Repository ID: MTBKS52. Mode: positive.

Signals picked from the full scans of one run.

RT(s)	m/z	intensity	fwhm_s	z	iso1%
892	536.525	7.0e1	3	-	-
892	665.672	1.7e1	4	-	-
892	101.007	1.3e1	3	-	-
893	540.548	5.9e1	9	-	-
893	618.602	5.8e1	4	-	-
893	603.568	2.2e1	4	-	-
893	430.423	9.6e0	7	-	-
893	648.650	5.7e1	8	-	-
893	113.018	5.2e1	10	-	-
893	662.655	4.2e1	4	-	-
893	144.986	3.7e1	4	-	-
893	572.502	3.0e1	4	-	-
893	167.983	1.4e1	5	-	-
894	578.565	7.6e1	4	-	-
894	548.520	6.9e1	7	-	-
894	590.572	5.6e1	11	-	-
894	165.998	3.7e1	4	-	-
894	679.696	1.8e1	6	-	-
894	480.457	4.7e1	4	-	-
894	558.516	4.2e1	3	-	-
894	637.660	2.7e1	3	-	-
895	606.606	6.6e1	10	-	-
895	594.600	5.8e1	3	-	-
895	585.498	1.6e1	7	-	-
896	576.563	6.5e1	5	-	-
896	604.591	5.4e1	8	-	-
896	484.476	3.4e1	5	-	-
896	178.990	1.8e1	4	-	-
896	625.652	1.8e1	4	-	-
896	223.996	8.5e1	13	-	-
896	115.963	3.4e1	6	-	-
896	110.020	2.6e1	8	-	-
896	154.979	1.7e1	4	-	-
897	520.501	7.2e1	7	-	-
897	600.553	4.2e1	9	-	-
897	518.478	3.9e1	5	-	-
898	662.664	4.1e1	4	-	-
898	528.556	2.0e1	5	-	-
898	536.533	9.3e1	6	-	-
898	141.000	8.4e1	10	-	-
898	544.474	3.6e1	6	-	-
898	553.541	3.1e1	3	-	-
898	470.471	3.0e1	4	-	-
898	702.689	2.9e1	5	-	-
898	651.666	2.4e1	6	-	-
898	458.482	1.7e1	5	-	-
899	594.604	6.6e1	4	-	-
899	602.575	5.1e1	5	-	-
899	546.496	4.8e1	3	-	-
899	138.981	4.4e1	11	-	-
899	534.508	8.3e1	3	-	-
899	562.543	7.3e1	9	-	-
899	526.531	5.4e1	7	-	-
899	619.608	3.1e1	5	-	-
899	587.529	1.8e1	3	-	-
900	243.892	7.1e1	11	-	-
900	552.556	6.9e1	10	-	-
900	337.179	5.8e1	4	-	-
900	660.646	4.7e1	6	-	-
900	125.969	1.3e1	4	-	-
901	536.524	9.2e1	6	-	-
901	592.585	6.7e1	4	-	-
901	245.887	4.1e1	8	-	-
901	542.569	3.3e1	2	-	-
901	100.958	1.6e1	5	-	-
901	588.546	5.4e1	5	-	-
901	593.569	3.6e1	3	-	-
901	649.656	3.1e1	6	-	-
901	101.510	3.1e1	4	-	-
902	540.560	7.4e1	6	-	-
902	574.543	6.5e1	7	-	-
902	113.519	1.3e1	7	-	-
902	508.490	8.7e1	8	-	-
903	494.481	7.4e1	9	-	-
903	620.607	6.9e1	6	-	-
903	572.529	4.8e1	5	-	-
903	518.474	4.5e1	6	-	-
903	618.597	6.0e1	7	-	-
903	114.016	2.9e1	8	-	-
904	550.543	1.0e2	12	-	-
904	578.570	7.5e1	7	-	-
904	648.638	6.8e1	4	-	-
904	492.465	5.5e1	7	-	-
904	685.634	2.2e1	3	-	-
904	580.582	7.4e1	12	-	-
904	592.572	7.4e1	2	-	-
904	595.604	4.4e1	8	-	-
904	671.624	1.6e1	4	-	-
905	564.555	8.7e1	3	1	54
905	520.496	8.2e1	10	-	-
905	542.531	3.4e1	4	-	-
905	154.978	2.1e1	7	-	-
905	479.424	1.8e1	4	-	-
905	604.593	6.6e1	6	-	-
905	506.478	6.4e1	11	-	-
905	165.998	6.1e1	14	-	-
905	650.664	4.4e1	5	-	-
905	513.509	2.7e1	5	-	-
905	607.578	2.6e1	4	-	-
905	100.961	2.6e1	5	-	-
905	514.543	2.2e1	5	-	-
905	683.612	1.8e1	6	-	-
905	102.508	1.7e1	7	-	-
906	145.957	4.8e1	4	-	-
906	658.627	4.6e1	8	-	-
906	672.644	3.6e1	6	-	-
906	508.488	8.7e1	3	-	-
906	532.483	5.7e1	5	-	-
906	110.019	3.7e1	6	-	-
906	101.011	3.6e1	11	-	-
906	555.529	3.3e1	7	-	-
906	698.646	2.6e1	5	-	-
906	101.965	2.0e1	3	-	-
906	559.360	1.8e1	4	-	-
906	613.609	1.6e1	4	-	-
907	494.472	6.0e1	4	-	-
907	466.442	4.0e1	3	-	-
907	688.666	3.9e1	6	-	-
907	243.891	8.2e1	12	-	-
907	546.507	6.8e1	7	-	-
907	674.678	4.5e1	8	-	-
907	599.498	2.3e1	6	-	-
908	186.983	6.5e1	4	-	-
908	524.524	9.9e1	3	-	-
908	144.986	7.0e1	7	-	-
908	582.597	6.7e1	4	-	-
908	581.576	4.4e1	3	-	-
908	117.960	2.4e1	11	-	-
908	543.493	2.0e1	3	-	-
909	562.542	9.7e1	5	-	-
909	185.988	2.2e1	6	-	-
909	528.461	1.7e1	4	-	-
909	526.540	8.9e1	7	-	-
909	690.712	3.9e1	3	-	-
909	527.527	3.8e1	4	-	-
909	146.983	3.4e1	5	-	-
909	313.276	1.0e1	3	-	-
910	573.546	2.4e1	3	-	-
910	147.948	1.2e1	4	-	-
910	223.994	1.0e2	4	-	-
910	540.551	1.0e2	5	-	-
910	101.074	6.9e1	6	-	-
910	577.556	5.7e1	7	-	-
910	586.542	5.2e1	5	-	-
910	661.642	3.5e1	4	-	-
911	140.996	1.1e2	7	-	-
911	113.017	1.0e2	19	-	-
911	574.539	8.0e1	9	-	-
911	110.022	3.8e1	6	-	-
911	101.008	3.2e1	5	-	-
911	100.013	6.5e1	15	-	-
911	684.641	3.0e1	5	-	-
911	557.505	1.6e1	6	-	-
911	124.967	1.6e1	7	-	-
912	508.495	1.0e2	7	-	-
912	608.614	8.6e1	3	-	-
912	101.510	4.9e1	22	-	-
912	542.562	3.9e1	7	-	-
912	493.460	2.4e1	5	-	-
912	440.420	1.3e1	5	-	-
912	548.530	1.0e2	5	-	-
912	607.600	4.4e1	4	-	-
912	579.567	4.1e1	4	-	-
912	117.962	3.0e1	14	-	-
913	112.519	1.0e2	42	-	-
913	186.986	7.6e1	3	-	-
913	651.647	4.1e1	5	-	-
913	548.520	1.1e2	10	-	-
913	534.510	1.1e2	8	-	-
913	632.624	7.4e1	7	-	-
913	103.959	2.2e1	6	-	-
914	452.433	2.1e1	5	-	-
914	520.499	8.9e1	8	-	-
914	634.633	8.7e1	7	-	-
914	644.632	5.5e1	4	-	-
914	581.586	5.0e1	2	-	-
914	666.699	4.3e1	10	-	-
914	468.445	3.7e1	5	-	-
914	207.024	1.4e1	4	-	-
915	524.520	1.1e2	7	-	-
915	596.605	7.6e1	7	-	-
915	114.017	3.2e1	4	-	-
915	137.972	2.7e1	6	-	-
915	604.580	9.3e1	11	-	-
915	498.507	6.3e1	3	1	50
915	561.522	5.4e1	4	-	-
915	672.648	5.3e1	3	-	-
915	549.528	5.2e1	17	-	-
915	541.563	4.3e1	7	-	-
915	696.663	2.7e1	7	-	-
916	560.529	9.5e1	4	-	-
916	492.464	5.4e1	8	-	-
916	484.493	5.2e1	3	-	-
916	110.020	3.2e1	19	-	-
916	471.335	5.0e1	8	-	-
916	583.617	3.7e1	4	-	-
916	679.676	2.4e1	9	-	-
917	674.655	5.6e1	6	-	-
917	593.565	3.8e1	3	-	-
917	113.962	2.1e1	4	-	-
